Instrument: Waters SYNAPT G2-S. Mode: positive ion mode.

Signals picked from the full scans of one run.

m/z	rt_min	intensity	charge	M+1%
248.8620	20.48	5.9e2	-	-
334.8242	20.48	5.6e2	-	-
260.8766	20.48	5.4e2	-	-
476.8133	20.48	4.2e2	-	-
344.8721	20.48	4.0e2	-	-
306.9100	20.48	3.9e2	-	-
338.8644	20.48	3.7e2	-	-
363.8579	20.48	3.5e2	-	-
417.7780	20.48	3.3e2	-	-
247.8641	20.48	3.2e2	-	-
244.9189	20.54	6.1e2	-	-
241.8810	20.54	6.0e2	-	-
382.8637	20.54	5.5e2	-	-
392.8565	20.54	4.9e2	-	-
328.8904	20.54	4.9e2	-	-
273.8656	20.54	3.8e2	-	-
310.8517	20.54	3.8e2	-	-
410.7861	20.54	3.4e2	-	-
290.9218	20.54	3.4e2	-	-
202.9303	20.62	7.7e2	-	-
156.9747	20.62	7.3e2	-	-
808.6911	20.62	7.0e2	-	-
320.8604	20.62	6.4e2	-	-
244.8663	20.62	5.7e2	-	-
404.8075	20.62	5.1e2	-	-
400.8354	20.62	4.9e2	-	-
290.9039	20.62	4.5e2	-	-
131.9509	20.62	4.4e2	-	-
218.8985	20.62	4.4e2	-	-
320.8981	20.62	4.4e2	-	-
209.9284	20.68	6.1e2	-	-
317.8187	20.68	4.3e2	-	-
324.8323	20.68	4.1e2	-	-
339.8350	20.68	4.1e2	-	-
295.8717	20.68	3.9e2	-	-
142.9645	20.68	3.9e2	-	-
212.8871	20.68	3.1e2	-	-
435.7839	20.68	2.9e2	-	-
340.8081	20.76	1.1e3	-	-
309.8613	20.76	6.9e2	-	-
386.8118	20.76	5.0e2	-	-
269.9168	20.76	4.3e2	-	-
344.8665	20.76	4.3e2	-	-
225.9131	20.76	4.1e2	-	-
272.8796	20.76	3.8e2	-	-
370.8790	20.76	3.8e2	-	-
544.8050	20.76	3.4e2	-	-
394.8247	20.76	3.0e2	-	-
170.9623	20.76	2.9e2	-	-
282.9000	20.81	9.9e2	-	-
347.8540	20.81	6.2e2	-	-
398.8953	20.81	4.6e2	-	-
357.8453	20.81	4.6e2	-	-
222.9281	20.81	3.7e2	-	-
414.8400	20.81	3.1e2	-	-
102.9967	20.81	2.9e2	-	-
172.9341	20.81	2.8e2	-	-
312.8673	20.87	5.3e2	-	-
222.9071	20.87	5.3e2	-	-
298.8324	20.87	4.4e2	-	-
357.8068	20.87	4.4e2	-	-
272.8764	20.87	3.9e2	-	-
334.8883	20.87	3.3e2	-	-
308.9051	20.95	5.2e2	-	-
338.8748	20.95	5.2e2	-	-
399.8008	20.95	4.5e2	-	-
377.8488	20.95	4.1e2	-	-
374.8625	20.95	3.9e2	-	-
325.8377	20.95	3.9e2	-	-
300.8807	20.95	3.7e2	-	-
259.8952	20.95	3.1e2	-	-
408.7946	21.01	7.9e2	-	-
335.8629	21.01	7.7e2	-	-
369.8294	21.01	6.0e2	-	-
358.8540	21.01	5.0e2	-	-
217.1045	21.01	5.0e2	-	-
368.8454	21.01	5.0e2	-	-
306.8957	21.01	4.6e2	-	-
354.8806	21.01	4.6e2	-	-
137.9645	21.01	4.2e2	-	-
420.8206	21.01	3.6e2	-	-
338.8460	21.01	3.4e2	-	-
314.8760	21.09	8.5e2	-	-
202.8725	21.09	4.9e2	-	-
172.9775	21.09	4.8e2	-	-
367.8306	21.09	4.5e2	-	-
302.8192	21.09	4.4e2	-	-
276.9190	21.09	4.2e2	-	-
450.8059	21.09	3.9e2	-	-
159.9696	21.09	3.7e2	-	-
334.8470	21.09	2.9e2	-	-
270.8857	21.15	6.8e2	-	-
422.8580	21.15	5.0e2	-	-
270.8714	21.15	4.7e2	-	-
234.8838	21.15	4.5e2	-	-
126.9718	21.15	4.2e2	-	-
378.8406	21.15	4.1e2	-	-
251.0181	21.15	3.8e2	-	-
173.8702	21.15	3.7e2	-	-
378.8552	21.22	5.8e2	-	-
306.8925	21.22	5.7e2	-	-
295.8370	21.22	5.3e2	-	-
282.8724	21.22	4.5e2	-	-
114.9720	21.22	3.7e2	-	-
332.8477	21.28	9.2e2	-	-
286.8868	21.28	8.4e2	-	-
386.8488	21.28	6.2e2	-	-
384.8567	21.28	5.9e2	-	-
250.9188	21.28	5.5e2	-	-
418.8795	21.28	4.4e2	-	-
202.2278	21.28	4.3e2	-	-
356.8607	21.28	4.1e2	-	-
338.9043	21.28	3.9e2	-	-
434.8494	21.28	3.7e2	-	-
401.8079	21.28	3.2e2	-	-
238.8909	21.34	6.0e2	-	-
506.8102	21.34	5.1e2	-	-
342.8355	21.34	4.7e2	-	-
290.9070	21.34	4.4e2	-	-
247.8921	21.34	3.8e2	-	-
213.8899	21.34	3.6e2	-	-
393.8256	21.34	3.6e2	-	-
302.8924	21.42	9.7e2	-	-
365.1044	21.42	6.3e2	-	-
350.8965	21.42	6.3e2	-	-
239.8755	21.42	5.9e2	-	-
267.8769	21.42	5.6e2	-	-
193.9064	21.42	5.2e2	-	-
289.9245	21.42	4.0e2	-	-
370.8059	21.42	3.6e2	-	-
284.8882	21.42	3.2e2	-	-
229.1403	21.42	3.1e2	-	-
379.8245	21.48	5.8e2	-	-
354.8713	21.48	5.4e2	-	-
337.8641	21.48	5.0e2	-	-
114.9605	21.48	4.3e2	-	-
204.9315	21.48	4.2e2	-	-
264.8616	21.48	3.8e2	-	-
462.8078	21.48	3.4e2	-	-
298.9158	21.48	3.2e2	-	-
385.8421	21.55	6.6e2	-	-
268.8871	21.55	5.7e2	-	-
306.8692	21.55	4.6e2	-	-
304.8538	21.55	4.3e2	-	-
418.8741	21.55	4.2e2	-	-
104.9925	21.55	3.9e2	-	-
156.0773	21.55	3.6e2	-	-
134.0444	21.55	3.3e2	-	-
131.9507	21.55	3.1e2	-	-
126.9873	21.55	2.6e2	-	-
394.8203	21.61	5.6e2	-	-
312.8901	21.61	4.8e2	-	-
122.0196	21.61	4.0e2	-	-
406.8363	21.61	3.8e2	-	-
342.8035	21.61	3.7e2	-	-
239.8865	21.61	3.5e2	-	-
410.8209	21.61	3.2e2	-	-
268.8788	21.69	9.6e2	-	-
322.8876	21.69	7.3e2	-	-
278.9083	21.69	7.1e2	-	-
170.0959	21.69	4.8e2	-	-
422.8523	21.69	4.7e2	-	-
377.8539	21.69	4.6e2	-	-
270.8865	21.69	3.7e2	-	-
341.8402	21.69	3.7e2	-	-
249.9386	21.69	3.6e2	-	-
286.8788	21.69	2.9e2	-	-
296.8436	21.75	7.1e2	-	-
256.8981	21.75	5.0e2	-	-
324.8704	21.75	4.8e2	-	-
250.9342	21.75	4.8e2	-	-
384.8485	21.75	3.7e2	-	-
325.8413	21.75	3.5e2	-	-
359.8379	21.75	3.2e2	-	-
424.7909	21.75	3.0e2	-	-
258.8842	21.81	8.7e2	-	-
220.8665	21.81	6.6e2	-	-
376.8194	21.81	5.6e2	-	-
304.8826	21.81	4.4e2	-	-
332.9462	21.81	3.9e2	-	-
334.8837	21.81	3.9e2	-	-
144.0237	21.81	3.8e2	-	-
290.8600	21.89	9.2e2	-	-
352.8317	21.89	5.5e2	-	-
363.8637	21.89	5.0e2	-	-
360.8492	21.89	4.8e2	-	-
244.8668	21.89	4.8e2	-	-
334.8491	21.89	4.8e2	-	-
385.8070	21.89	4.7e2	-	-
440.8670	21.89	4.7e2	-	-
312.8690	21.89	3.8e2	-	-
250.9014	21.89	3.5e2	-	-
372.8760	21.89	3.3e2	-	-
407.7928	21.89	3.1e2	-	-
226.9044	21.94	1.1e3	-	-
362.8800	21.94	5.1e2	-	-
414.8376	21.94	4.6e2	-	-
269.8731	21.94	4.5e2	-	-
392.8552	21.94	4.4e2	-	-
354.8757	21.94	4.2e2	-	-
276.9198	21.94	4.2e2	-	-
229.8933	21.94	4.0e2	-	-
370.8750	21.94	3.7e2	-	-
300.9155	21.94	3.4e2	-	-
324.8935	21.94	3.3e2	-	-
112.9678	22.02	7.5e2	-	-
302.8867	22.02	7.4e2	-	-
369.8345	22.02	6.2e2	-	-
273.8670	22.02	4.7e2	-	-
407.8219	22.02	4.3e2	-	-
380.7996	22.02	3.9e2	-	-
367.8315	22.02	3.2e2	-	-
189.9363	22.02	3.2e2	-	-
164.9308	22.08	1.5e3	-	-
280.9084	22.08	9.7e2	-	-
242.9252	22.08	7.2e2	-	-
386.8141	22.08	5.8e2	-	-
270.8830	22.08	5.4e2	-	-
294.8934	22.08	5.4e2	-	-
375.8499	22.08	4.0e2	-	-
414.8672	22.08	3.8e2	-	-
304.8527	22.08	3.4e2	-	-
332.8419	22.16	7.6e2	-	-
256.8936	22.16	6.5e2	-	-
218.9020	22.16	6.4e2	-	-
392.8160	22.16	6.2e2	-	-
329.8448	22.16	5.8e2	-	-
320.8655	22.16	5.3e2	-	-
300.8933	22.16	5.2e2	-	-
326.9181	22.16	5.0e2	-	-
139.9634	22.16	4.8e2	-	-
418.8795	22.16	4.7e2	-	-
358.8488	22.16	4.6e2	-	-
352.8683	22.16	3.7e2	-	-
440.7643	22.16	3.6e2	-	-
267.8796	22.16	3.2e2	-	-
179.9256	22.16	3.1e2	-	-
336.8697	22.22	7.1e2	-	-
366.8617	22.22	6.5e2	-	-
217.1062	22.22	4.8e2	-	-
272.8779	22.22	4.6e2	-	-
259.8872	22.22	4.5e2	-	-
434.8498	22.22	4.2e2	-	-
338.8590	22.22	4.1e2	-	-
374.8573	22.22	4.0e2	-	-
268.8915	22.22	3.3e2	-	-
180.9749	22.22	3.3e2	-	-
360.8566	22.22	3.2e2	-	-
170.9278	22.22	2.7e2	-	-
438.8271	22.27	1.0e3	-	-
280.0979	22.27	7.3e2	-	-
258.8843	22.27	7.0e2	-	-
339.8343	22.27	6.0e2	-	-
324.8370	22.27	5.6e2	-	-
470.7997	22.27	5.5e2	-	-
296.8970	22.27	5.3e2	-	-
276.8956	22.27	5.2e2	-	-
348.8608	22.27	4.7e2	-	-
386.8436	22.27	4.5e2	-	-
410.8263	22.27	4.4e2	-	-
322.8645	22.27	2.7e2	-	-
166.9600	22.35	8.4e2	-	-
210.9095	22.35	7.3e2	-	-
330.8864	22.35	6.5e2	-	-
244.9020	22.35	5.9e2	-	-
260.8862	22.35	5.7e2	-	-
506.8186	22.35	5.5e2	-	-
362.8230	22.35	5.5e2	-	-
448.8181	22.35	4.7e2	-	-
296.9202	22.35	4.5e2	-	-
430.8112	22.35	3.7e2	-	-
298.8384	22.41	5.0e2	-	-
219.0815	22.41	4.3e2	-	-
195.1200	22.41	4.1e2	-	-
454.8317	22.41	4.0e2	-	-
105.9628	22.41	3.5e2	-	-
758.2155	22.41	3.2e2	-	-
374.8328	22.41	2.8e2	-	-
424.8948	22.49	7.5e2	-	-
365.1052	22.49	7.4e2	-	-
402.8115	22.49	6.2e2	-	-
410.7932	22.49	4.2e2	-	-
438.7869	22.49	3.1e2	-	-
264.8558	22.55	7.9e2	-	-
220.8629	22.55	6.3e2	-	-
245.8660	22.55	6.0e2	-	-
428.8719	22.55	5.9e2	-	-
256.9037	22.55	5.6e2	-	-
244.9189	22.55	5.3e2	-	-
193.9066	22.55	5.0e2	-	-
219.9355	22.55	4.9e2	-	-
144.9821	22.55	4.0e2	-	-
298.9149	22.55	3.8e2	-	-
272.9006	22.55	3.8e2	-	-
357.8106	22.55	3.6e2	-	-
142.9655	22.55	2.9e2	-	-
112.0526	22.55	2.7e2	-	-
280.9106	22.63	6.6e2	-	-
200.9270	22.63	6.0e2	-	-
234.8843	22.63	5.7e2	-	-
338.9050	22.63	5.3e2	-	-
438.7994	22.63	4.9e2	-	-
394.8141	22.63	4.9e2	-	-
429.2388	22.63	3.7e2	-	-
469.7913	22.63	3.4e2	-	-
249.9390	22.63	3.3e2	-	-
252.9066	22.68	8.5e2	-	-
226.9033	22.68	7.2e2	-	-
376.8244	22.68	5.6e2	-	-
366.8649	22.68	4.9e2	-	-
312.8865	22.68	4.3e2	-	-
101.9644	22.68	4.2e2	-	-
378.8373	22.68	4.1e2	-	-
172.9787	22.68	4.0e2	-	-
180.9178	22.68	3.6e2	-	-
204.9289	22.68	3.3e2	-	-
256.8552	22.68	3.0e2	-	-
419.7794	22.68	2.7e2	-	-
275.8903	22.74	6.4e2	-	-
400.8359	22.74	4.9e2	-	-
472.7986	22.74	3.7e2	-	-
116.0289	22.74	3.7e2	-	-
362.8777	22.74	3.4e2	-	-
312.8533	22.74	3.0e2	-	-
302.8862	22.82	8.7e2	-	-
376.8492	22.82	4.2e2	-	-
114.9705	22.82	3.8e2	-	-
229.1405	22.82	3.2e2	-	-
332.8496	22.88	5.3e2	-	-
306.8760	22.88	4.7e2	-	-
344.8664	22.88	4.2e2	-	-
192.9482	22.88	3.9e2	-	-
522.7862	22.88	3.7e2	-	-
300.9208	22.88	3.2e2	-	-
231.8897	22.88	2.7e2	-	-
340.8710	22.96	5.7e2	-	-
168.9193	22.96	4.7e2	-	-
364.8164	22.96	3.8e2	-	-
132.9583	22.96	3.0e2	-	-
258.8935	23.01	1.2e3	-	-
322.8867	23.01	7.2e2	-	-
298.8430	23.01	6.6e2	-	-
290.8708	23.01	5.1e2	-	-
363.8634	23.01	4.9e2	-	-
444.8090	23.01	4.0e2	-	-
204.8901	23.01	3.0e2	-	-
314.8857	23.01	2.8e2	-	-
286.8873	23.09	8.7e2	-	-
380.8328	23.09	5.8e2	-	-
268.8865	23.09	5.3e2	-	-
345.8575	23.09	4.8e2	-	-
250.9119	23.09	4.3e2	-	-
179.9272	23.09	4.2e2	-	-
194.9064	23.09	4.1e2	-	-
378.8584	23.09	4.0e2	-	-
296.8445	23.09	3.7e2	-	-
408.8513	23.09	3.6e2	-	-
247.8928	23.09	3.6e2	-	-
294.8990	23.15	7.1e2	-	-
302.8898	23.15	7.0e2	-	-
385.8419	23.15	6.0e2	-	-
264.9000	23.15	5.0e2	-	-
269.8731	23.15	4.1e2	-	-
282.8703	23.15	3.3e2	-	-
320.8239	23.15	3.2e2	-	-
240.9171	23.21	6.5e2	-	-
454.8022	23.21	5.5e2	-	-
256.8969	23.21	5.3e2	-	-
338.8688	23.21	4.5e2	-	-
221.9386	23.21	4.3e2	-	-
160.9641	23.21	4.0e2	-	-
137.9648	23.21	3.8e2	-	-
286.8529	23.21	3.8e2	-	-
300.8835	23.21	3.6e2	-	-
448.8201	23.21	2.8e2	-	-
220.8660	23.29	7.0e2	-	-
476.8176	23.29	6.3e2	-	-
308.9059	23.29	6.1e2	-	-
272.8788	23.29	4.8e2	-	-
260.8805	23.29	4.8e2	-	-
344.8586	23.29	4.2e2	-	-
363.8225	23.29	3.7e2	-	-
306.9110	23.29	3.2e2	-	-
290.9031	23.29	3.0e2	-	-
437.8213	23.29	2.9e2	-	-
181.9329	23.34	5.8e2	-	-
342.8433	23.34	5.8e2	-	-
425.7946	23.34	5.6e2	-	-
306.8915	23.34	5.0e2	-	-
178.1227	23.34	3.8e2	-	-
101.9645	23.34	3.0e2	-	-
133.0488	23.42	7.7e2	-	-
440.7688	23.42	4.8e2	-	-
329.8420	23.42	4.3e2	-	-
476.8119	23.42	4.0e2	-	-
428.8084	23.42	3.1e2	-	-
207.9849	23.48	5.0e2	-	-
302.8216	23.48	5.0e2	-	-
188.9171	23.48	4.8e2	-	-
384.8306	23.48	4.2e2	-	-
